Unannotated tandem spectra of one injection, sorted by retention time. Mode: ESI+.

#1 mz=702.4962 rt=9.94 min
115.0787 238
117.0960 324
157.1277 380
175.1364 226
698.9540 669
699.4681 999
699.7263 924
699.9759 951
700.2264 280
700.4738 522

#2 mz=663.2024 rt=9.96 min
117.0953 173
175.1376 81
233.1771 81
447.2961 77
467.3096 79
489.3218 109
496.3294 88
519.3373 80
554.3796 75
663.1992 999

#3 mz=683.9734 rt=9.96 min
115.0810 483
117.0968 486
389.2436 513
467.3162 501
554.3732 470
680.4614 548
680.7134 691
680.9693 999
681.2246 471
681.4674 492

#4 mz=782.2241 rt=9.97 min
87.0501 396
117.0960 430
175.1373 365
467.3106 304
764.1920 455
764.5280 393
778.8710 846
779.2061 999
779.5379 854
779.8740 408

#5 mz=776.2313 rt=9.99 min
223.0670 384
285.0115 209
299.0635 422
300.0655 164
355.0721 999
356.0732 288
357.0708 194
359.0320 346
371.1045 368
429.0915 210

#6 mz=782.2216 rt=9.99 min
87.0496 430
117.0958 628
357.0701 523
447.2952 410
467.3082 422
496.3363 515
764.5312 436
778.8715 830
779.2072 999
779.5410 657

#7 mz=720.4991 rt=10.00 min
87.0487 836
99.0848 999
117.0954 787
175.1346 667
233.1795 544
496.3298 517
533.3469 455
583.3914 453
717.4945 565
720.5009 587

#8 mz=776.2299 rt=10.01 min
117.0956 262
223.0678 279
285.0117 251
299.0651 550
355.0713 999
356.0711 349
357.0703 222
359.0299 460
371.1026 299
429.0895 186

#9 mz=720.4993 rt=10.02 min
87.0486 704
108.0891 432
117.0951 999
175.1372 658
349.1873 424
496.3266 567
540.3543 613
612.4095 440
717.2377 442
717.4848 458

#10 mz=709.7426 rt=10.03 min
117.0960 931
157.1260 744
175.1370 999
233.1802 488
438.2869 568
467.3129 529
497.3236 732
505.3331 654
706.4841 550
707.4710 619

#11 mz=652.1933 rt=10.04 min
108.0922 70
115.0803 98
117.0951 135
380.2492 68
424.2792 79
438.2870 132
467.3116 93
496.3270 90
563.3772 70
652.1926 999

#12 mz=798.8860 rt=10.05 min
117.0956 120
175.1365 115
409.2701 137
438.2894 102
460.3035 103
489.3230 134
496.3314 123
518.3455 127
795.5458 103
798.8855 999

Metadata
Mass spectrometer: impact
Method: LC-MS C18 positive ESI, maXis Impact
Run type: pooled QC
